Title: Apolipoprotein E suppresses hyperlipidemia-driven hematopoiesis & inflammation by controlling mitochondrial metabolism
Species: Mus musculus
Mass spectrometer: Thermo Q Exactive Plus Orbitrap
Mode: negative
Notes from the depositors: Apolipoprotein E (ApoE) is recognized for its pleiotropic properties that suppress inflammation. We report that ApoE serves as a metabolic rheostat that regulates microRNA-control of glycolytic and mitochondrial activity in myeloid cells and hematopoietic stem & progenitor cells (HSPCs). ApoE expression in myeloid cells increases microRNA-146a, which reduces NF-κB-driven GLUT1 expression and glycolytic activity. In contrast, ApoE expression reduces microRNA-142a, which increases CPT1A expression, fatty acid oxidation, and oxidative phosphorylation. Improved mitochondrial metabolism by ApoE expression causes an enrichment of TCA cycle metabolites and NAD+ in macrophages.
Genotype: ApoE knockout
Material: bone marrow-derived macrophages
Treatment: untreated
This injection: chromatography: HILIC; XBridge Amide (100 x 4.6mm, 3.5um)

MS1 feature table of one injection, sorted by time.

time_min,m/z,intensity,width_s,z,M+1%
8.13,127.051,8.0e4,49,-,-
8.13,134.891,7.9e4,10,-,-
8.13,119.032,7.9e4,12,-,-
8.13,174.008,7.9e4,17,-,-
8.13,176.057,7.8e4,10,-,-
8.13,313.052,5.6e4,12,-,-
8.16,137.036,5.0e5,19,-,-
8.16,438.135,2.9e5,12,-,-
8.16,230.047,2.9e5,14,-,-
8.16,244.032,9.7e4,12,-,-
8.16,202.117,9.7e4,15,-,-
8.16,148.038,9.0e4,8,-,-
8.16,191.035,8.8e4,10,-,-
8.16,237.090,8.4e4,10,-,-
8.16,207.999,8.2e4,8,-,-
8.16,193.035,7.8e4,15,-,-
8.16,103.004,6.5e4,7,-,-
8.18,164.072,9.3e5,57,-,-
8.18,326.125,5.8e5,18,1,16
8.18,149.061,4.4e5,8,-,-
8.18,259.816,2.7e5,19,-,-
8.18,172.030,1.7e5,7,-,-
8.18,110.985,1.7e5,10,-,-
8.18,213.017,1.2e5,19,-,-
8.18,261.892,8.8e4,13,-,-
8.18,183.103,7.7e4,69,-,-
8.18,186.114,7.6e4,7,-,-
8.18,367.893,6.3e4,8,-,-
8.18,236.093,6.2e4,30,-,-
8.18,365.896,6.1e4,10,-,-
8.18,125.036,6.0e4,37,-,-
8.18,263.890,5.7e4,10,-,-
8.18,301.863,5.3e4,10,-,-
8.18,241.145,5.2e4,15,-,-
8.21,159.011,1.0e6,7,-,-
8.21,255.822,7.2e5,20,-,-
8.21,257.819,7.0e5,20,-,-
8.21,193.051,6.6e5,8,-,-
8.21,173.026,4.9e5,8,-,-
8.21,175.025,4.6e5,10,-,-
